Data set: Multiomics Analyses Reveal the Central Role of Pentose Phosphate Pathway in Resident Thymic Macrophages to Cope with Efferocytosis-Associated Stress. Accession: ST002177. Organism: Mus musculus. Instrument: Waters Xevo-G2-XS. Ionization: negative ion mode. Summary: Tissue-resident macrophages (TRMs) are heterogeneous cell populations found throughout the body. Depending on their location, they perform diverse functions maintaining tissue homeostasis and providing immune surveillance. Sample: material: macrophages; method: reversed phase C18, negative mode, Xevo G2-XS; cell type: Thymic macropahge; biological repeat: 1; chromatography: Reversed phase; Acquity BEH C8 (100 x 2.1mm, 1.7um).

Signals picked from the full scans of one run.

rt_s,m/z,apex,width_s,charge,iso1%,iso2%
117,274.176,7.3e3,4,-,-,-
117,250.947,2.0e3,39,-,-,-
132,250.948,1.7e3,10,-,-,-
140,250.947,1.8e3,9,-,-,-
144,177.056,2.1e4,6,-,-,-
147,194.906,1.9e4,55,-,-,-
147,180.839,2.0e3,10,-,-,-
148,177.903,2.3e3,30,-,-,-
157,135.971,2.5e3,8,-,-,-
159,180.840,2.3e3,8,-,-,-
160,116.929,1.1e4,81,-,-,-
171,96.977,2.0e3,11,-,-,-
171,95.980,2.0e3,11,-,-,-
171,177.903,1.7e3,8,-,-,-
172,180.840,2.2e3,11,-,-,-
174,149.995,2.1e3,11,-,-,-
174,195.906,2.0e3,11,-,-,-
182,171.139,1.0e5,5,-,-,-
184,309.171,2.0e4,4,-,-,-
191,176.843,3.7e3,14,-,-,-
191,95.980,2.1e3,10,-,-,-
192,185.154,1.8e4,4,-,-,-
192,149.995,2.6e3,10,-,-,-
195,331.267,2.6e3,9,-,-,-
195,180.840,2.5e3,11,-,-,-
199,159.085,2.3e6,4,-,-,-
202,199.170,2.2e5,4,-,-,-
204,271.226,4.1e3,9,-,-,-
205,270.207,6.7e3,4,-,-,-
205,269.212,6.0e3,12,-,-,-
212,213.186,2.2e4,6,-,-,-
213,297.243,5.2e3,6,-,-,-
221,178.842,6.9e3,103,-,-,-
222,227.201,7.4e5,3,1,12,-
222,149.995,4.1e3,27,-,-,-
229,297.153,3.2e5,7,1,12,-
231,265.148,1.6e6,4,-,-,-
232,253.217,3.6e5,5,1,11,-
234,241.217,2.7e5,4,-,-,-
238,311.168,8.2e5,7,1,14,3
238,279.232,1.4e5,4,-,-,-
238,281.247,1.2e4,7,-,-,-
238,396.146,1.1e4,5,-,-,-
241,146.966,1.2e4,51,-,-,-
244,255.234,3.2e6,6,-,-,-
245,256.236,3.0e6,4,1,8,-
248,325.183,9.4e5,8,1,14,3
254,281.248,6.1e5,4,1,15,-
258,339.199,4.7e5,5,-,-,-
259,269.248,4.4e5,5,1,14,-
261,146.966,1.4e4,37,-,-,-
269,325.183,7.2e3,6,-,-,-
273,284.267,2.3e6,4,1,8,-
274,283.264,3.8e6,8,-,-,-
292,297.279,2.9e4,6,-,-,-
293,352.357,1.3e4,16,-,-,-
294,616.470,1.3e4,29,-,-,-
301,94.981,9.4e4,62,-,-,-
301,377.272,4.3e4,9,-,-,-
302,333.266,5.6e4,26,-,-,-
302,313.256,1.3e4,22,-,-,-
307,205.160,3.3e6,3,-,-,-
307,331.266,9.8e5,32,1,19,-
312,265.147,1.2e5,59,-,-,-
312,325.183,5.2e4,10,-,-,-
313,766.538,6.6e4,30,-,-,-
316,795.518,1.0e6,3,-,-,-
316,821.531,8.4e5,4,-,-,-
323,885.549,4.5e6,4,1,53,12
325,747.515,5.2e5,6,1,36,-
325,788.520,1.8e5,4,-,-,-
326,767.526,1.3e5,4,-,-,-
329,793.538,2.8e4,14,-,-,-
331,847.579,3.1e4,17,-,-,-
331,855.586,2.2e4,13,-,-,-
331,821.564,1.8e4,13,-,-,-
337,819.550,1.8e4,17,-,-,-
339,871.581,1.5e4,14,-,-,-
345,149.994,5.7e4,45,-,-,-
350,293.178,2.5e4,30,-,-,-
350,266.150,1.2e4,23,-,-,-
350,146.966,1.0e4,22,-,-,-
351,325.183,4.1e4,45,1,17,-
352,339.199,2.8e4,36,-,-,-
353,311.168,3.2e4,41,-,-,-
357,135.971,1.1e5,60,-,-,-
358,734.533,1.2e4,12,-,-,-
370,178.842,2.2e4,33,-,-,-
370,118.924,1.7e4,32,-,-,-
370,134.895,1.7e4,21,-,-,-
370,176.843,1.2e4,25,-,-,-
370,116.929,1.0e4,27,-,-,-
370,180.840,8.3e3,17,-,-,-
371,821.496,7.1e4,6,1,44,-
374,753.548,1.4e5,3,-,-,-
378,135.971,1.3e4,10,-,-,-
378,162.960,1.2e4,5,-,-,-
381,146.966,1.8e4,23,-,-,-
382,227.201,2.1e4,4,-,-,-
384,253.216,1.1e4,3,-,-,-
384,241.216,4.2e3,4,-,-,-
400,180.840,3.4e3,57,-,-,-
400,118.009,3.4e3,26,-,-,-
400,96.977,2.7e3,80,-,-,-
410,95.980,2.6e3,59,-,-,-
412,194.952,3.3e3,28,-,-,-
413,254.919,3.0e3,55,-,-,-
426,272.883,2.0e3,43,-,-,-
433,99.926,2.0e3,33,-,-,-
434,194.951,2.3e3,66,-,-,-
441,196.904,2.1e3,70,-,-,-
450,180.840,1.6e3,50,-,-,-
467,254.918,1.6e3,20,-,-,-
470,146.966,2.1e3,25,-,-,-
477,162.960,1.6e3,57,-,-,-
500,254.919,1.6e3,24,-,-,-
515,254.919,1.6e3,27,-,-,-
518,194.952,1.6e3,26,-,-,-
519,406.901,1.3e3,11,-,-,-
